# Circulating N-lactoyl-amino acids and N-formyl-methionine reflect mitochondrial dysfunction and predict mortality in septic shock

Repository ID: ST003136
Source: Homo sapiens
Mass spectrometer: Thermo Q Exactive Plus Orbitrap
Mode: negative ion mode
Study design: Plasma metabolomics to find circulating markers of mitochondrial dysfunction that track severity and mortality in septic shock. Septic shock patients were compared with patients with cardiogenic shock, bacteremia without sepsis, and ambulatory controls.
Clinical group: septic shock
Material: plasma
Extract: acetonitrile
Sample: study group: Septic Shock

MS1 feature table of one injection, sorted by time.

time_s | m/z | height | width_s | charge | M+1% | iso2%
393 | 120.938 | 1.7e5 | 6 | - | - | -
393 | 478.790 | 1.6e5 | 5 | - | - | -
393 | 500.771 | 1.5e5 | 5 | - | - | -
393 | 97.965 | 1.3e5 | 5 | - | - | -
393 | 136.953 | 1.3e5 | 5 | - | - | -
393 | 96.955 | 1.2e5 | 4 | - | - | -
393 | 134.916 | 1.1e5 | 6 | - | - | -
393 | 331.839 | 1.0e5 | 5 | - | - | -
393 | 142.051 | 9.7e4 | 6 | - | - | -
393 | 312.823 | 9.6e4 | 19 | - | - | -
393 | 522.754 | 8.9e4 | 5 | - | - | -
393 | 96.955 | 8.4e4 | 5 | - | - | -
393 | 96.971 | 8.0e4 | 5 | - | - | -
393 | 232.883 | 8.0e4 | 5 | - | - | -
393 | 180.943 | 7.8e4 | 6 | - | - | -
393 | 240.887 | 7.3e4 | 5 | - | - | -
393 | 92.026 | 7.0e4 | 21 | - | - | -
393 | 95.952 | 5.1e4 | 6 | - | - | -
393 | 254.866 | 5.1e4 | 5 | - | - | -
393 | 415.987 | 4.8e4 | 5 | - | - | -
393 | 166.062 | 4.5e4 | 17 | - | - | -
393 | 396.797 | 4.4e4 | 5 | - | - | -
393 | 632.205 | 4.3e4 | 6 | - | - | -
393 | 262.869 | 4.3e4 | 5 | - | - | -
393 | 244.113 | 4.0e4 | 17 | - | - | -
393 | 171.139 | 3.7e4 | 17 | - | - | -
393 | 134.895 | 3.4e4 | 7 | - | - | -
393 | 158.935 | 3.4e4 | 6 | - | - | -
393 | 108.020 | 3.3e4 | 15 | - | - | -
393 | 128.045 | 3.1e4 | 17 | - | - | -
393 | 120.057 | 3.0e4 | 16 | - | - | -
393 | 158.970 | 2.8e4 | 12 | - | - | -
393 | 143.046 | 2.7e4 | 12 | - | - | -
394 | 85.030 | 5.1e5 | 10 | - | - | -
394 | 190.036 | 5.0e5 | 6 | - | - | -
394 | 166.015 | 3.2e5 | 10 | - | - | -
394 | 373.010 | 3.1e5 | 5 | - | - | -
394 | 240.938 | 2.6e5 | 9 | - | - | -
394 | 544.736 | 1.3e5 | 5 | - | - | -
394 | 484.808 | 1.2e5 | 6 | - | - | -
